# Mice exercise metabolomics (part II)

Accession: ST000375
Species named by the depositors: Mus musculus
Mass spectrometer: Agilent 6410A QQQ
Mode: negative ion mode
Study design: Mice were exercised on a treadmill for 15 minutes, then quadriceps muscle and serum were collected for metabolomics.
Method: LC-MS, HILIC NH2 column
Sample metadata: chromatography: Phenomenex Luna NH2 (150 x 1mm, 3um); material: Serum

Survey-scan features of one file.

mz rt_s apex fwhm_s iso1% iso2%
417.212 10 1.6e3 8 - -
343.215 12 1.7e3 19 - -
389.203 12 1.3e3 7 - -
301.165 13 1.7e3 15 - -
435.279 13 1.5e3 5 - -
571.346 15 1.5e3 12 - -
475.303 15 1.5e3 15 - -
253.225 15 1.3e3 27 - -
607.390 16 1.5e3 8 - -
247.059 17 1.8e3 6 - -
271.110 18 1.6e3 11 - -
318.159 18 1.5e3 48 - -
275.119 20 1.7e3 17 - -
463.272 20 1.3e3 15 - -
293.182 21 1.8e3 15 - -
141.022 21 1.7e3 46 - -
259.125 22 1.4e3 8 - -
361.187 22 1.3e3 26 - -
459.297 23 1.8e3 29 - -
435.270 24 1.3e3 11 - -
325.181 25 1.5e3 14 - -
234.929 26 1.9e3 8 - -
371.215 26 1.2e3 9 - -
270.945 27 1.4e3 36 - -
293.178 27 1.3e3 11 - -
299.194 27 1.2e3 5 - -
403.204 27 1.2e3 14 - -
187.105 28 1.7e3 11 - -
233.934 30 2.5e3 9 - -
194.914 30 1.9e3 6 - -
165.041 30 1.6e3 9 - -
110.984 30 1.4e3 29 - -
465.289 30 1.4e3 6 - -
447.278 30 2.2e3 16 - -
285.209 30 1.9e3 18 - -
329.182 30 1.5e3 6 - -
261.133 30 1.4e3 24 - -
135.037 30 1.3e3 41 - -
375.192 30 1.3e3 20 - -
463.279 30 1.2e3 17 - -
581.371 32 2.0e3 20 - -
197.005 32 2.0e3 16 - -
301.166 32 1.7e3 11 - -
387.199 32 1.3e3 8 - -
174.066 32 1.9e3 43 - -
407.280 32 1.9e3 21 - -
217.108 32 1.3e3 10 - -
607.386 34 1.5e3 32 - -
475.303 34 1.5e3 11 - -
293.184 34 1.4e3 12 - -
473.284 34 1.4e3 39 - -
247.058 34 2.0e3 15 - -
423.281 34 1.2e3 12 - -
315.181 35 2.2e3 8 - -
273.128 35 1.5e3 6 - -
461.286 35 1.5e3 15 - -
199.177 35 1.4e3 11 - -
345.166 35 1.4e3 35 - -
287.137 35 1.4e3 16 - -
243.166 36 2.4e3 16 - -
475.297 36 1.4e3 8 - -
165.038 37 1.7e3 19 - -
445.273 37 1.3e3 8 - -
267.073 37 1.3e3 7 - -
317.156 37 1.3e3 8 - -
210.980 38 1.4e3 13 - -
129.099 39 1.9e3 30 - -
465.285 40 1.3e3 15 - -
253.032 41 2.1e3 9 - -
447.272 41 2.0e3 10 - -
259.123 41 1.6e3 13 - -
247.061 42 1.7e3 13 - -
293.900 44 1.9e3 25 - -
403.205 44 1.3e3 4 - -
352.863 45 1.4e3 26 - -
253.030 46 2.2e3 7 - -
197.003 46 1.5e3 14 - -
217.011 46 1.3e3 9 - -
267.077 46 1.2e3 9 - -
274.888 47 1.5e3 17 - -
293.184 47 1.4e3 6 - -
434.294 47 1.3e3 6 - -
233.054 48 1.9e3 20 - -
238.988 49 1.5e3 7 - -
601.334 51 2.2e3 7 - -
194.913 52 2.4e3 16 - -
599.354 52 2.2e3 8 - -
647.335 52 1.5e3 6 - -
574.315 53 1.7e3 7 - -
591.307 53 1.4e3 5 - -
643.354 53 1.4e3 7 - -
561.288 54 1.9e3 7 - -
533.264 54 1.8e3 12 - -
603.311 54 1.8e3 4 - -
577.291 54 1.7e3 8 - -
537.484 54 1.5e3 7 - -
631.327 54 1.5e3 6 - -
505.259 55 2.4e3 9 - -
414.255 55 2.0e3 7 - -
380.983 55 1.7e3 10 - -
444.245 55 1.5e3 6 - -
521.274 55 1.5e3 5 - -
448.254 55 1.4e3 6 - -
420.219 55 1.2e3 7 - -
488.968 56 2.4e3 7 - -
358.221 56 2.3e3 8 - -
465.255 56 2.1e3 9 - -
386.252 56 2.1e3 6 - -
330.993 56 1.7e3 17 - -
591.291 56 1.6e3 5 - -
406.229 56 1.3e3 14 - -
176.989 57 1.6e3 33 - -
318.156 57 1.5e3 8 - -
356.213 58 1.7e3 11 - -
225.154 58 1.4e3 8 - -
83.056 59 1.7e3 15 - -
274.133 60 2.2e3 16 - -
407.275 60 1.7e3 17 - -
366.183 60 1.7e3 9 - -
360.175 60 1.4e3 6 - -
234.108 60 1.3e3 8 - -
197.158 60 1.2e3 20 - -
322.163 61 2.1e3 16 - -
300.202 61 2.0e3 11 - -
141.025 61 1.8e3 10 - -
153.097 61 1.3e3 34 - -
237.083 61 1.3e3 9 - -
87.015 62 2.1e3 56 - -
125.066 62 2.1e3 23 - -
197.084 62 2.0e3 10 - -
169.092 62 1.9e3 19 - -
272.140 62 1.9e3 10 - -
183.072 62 1.8e3 11 - -
221.073 62 1.6e3 21 - -
280.991 62 1.5e3 11 - -
183.106 62 1.5e3 14 - -
297.246 62 1.4e3 12 - -
258.167 63 2.4e3 8 - -
171.036 63 2.1e3 22 - -
143.041 63 1.9e3 18 - -
167.076 63 1.9e3 16 - -
192.074 63 1.9e3 24 - -
211.136 63 1.6e3 4 - -
225.114 63 1.6e3 11 - -
197.122 63 1.6e3 26 - -
607.383 63 1.3e3 12 - -
334.153 63 1.3e3 7 - -
141.059 63 1.2e3 22 - -
99.051 64 1.9e3 51 - -
213.149 64 1.8e3 27 - -
225.158 64 1.7e3 11 - -
432.260 64 1.6e3 20 - -
318.151 64 1.4e3 4 - -
125.031 64 1.3e3 16 - -
265.052 65 2.5e3 7 - -
216.131 65 2.5e3 11 - -
169.056 65 1.8e3 18 - -
169.127 65 1.7e3 20 - -
163.128 65 1.7e3 10 - -
139.082 65 1.6e3 26 - -
272.198 65 1.5e3 18 - -
139.116 65 1.4e3 26 - -
239.171 65 1.3e3 11 - -
209.019 66 2.4e3 15 - -
361.168 66 2.4e3 14 - -
156.954 66 2.4e3 49 - -
197.087 66 1.7e3 11 - -
489.269 67 1.4e3 6 - -
269.250 68 1.4e3 8 - -
230.996 68 1.3e3 19 - -
141.097 68 1.2e3 39 - -
133.008 69 1.7e3 22 - -
284.274 69 1.5e3 11 - -
443.220 69 1.5e3 6 - -
241.221 70 2.4e3 25 - -
401.190 70 1.7e3 10 - -
404.220 70 1.2e3 10 - -
277.127 72 2.2e3 6 - -
473.278 72 1.5e3 29 - -
359.168 73 2.3e3 12 - -
98.958 73 1.2e3 35 - -
174.072 75 2.2e3 9 - -
185.159 75 1.5e3 60 - -
142.106 75 1.4e3 18 - -
176.988 75 1.3e3 11 - -
409.201 76 1.3e3 10 - -
493.253 76 1.2e3 6 - -
213.080 77 2.3e3 24 - -
303.124 78 2.2e3 9 - -
333.157 78 2.2e3 21 - -
477.253 78 1.2e3 6 - -
275.118 79 2.4e3 6 - -
447.253 79 1.7e3 7 - -
281.253 80 2.2e3 27 - -
157.090 80 2.0e3 10 - -
291.123 81 1.6e3 9 - -
335.159 81 1.4e3 14 - -
203.096 82 2.5e3 5 - -
277.124 82 1.9e3 15 - -
211.067 82 1.9e3 21 - -
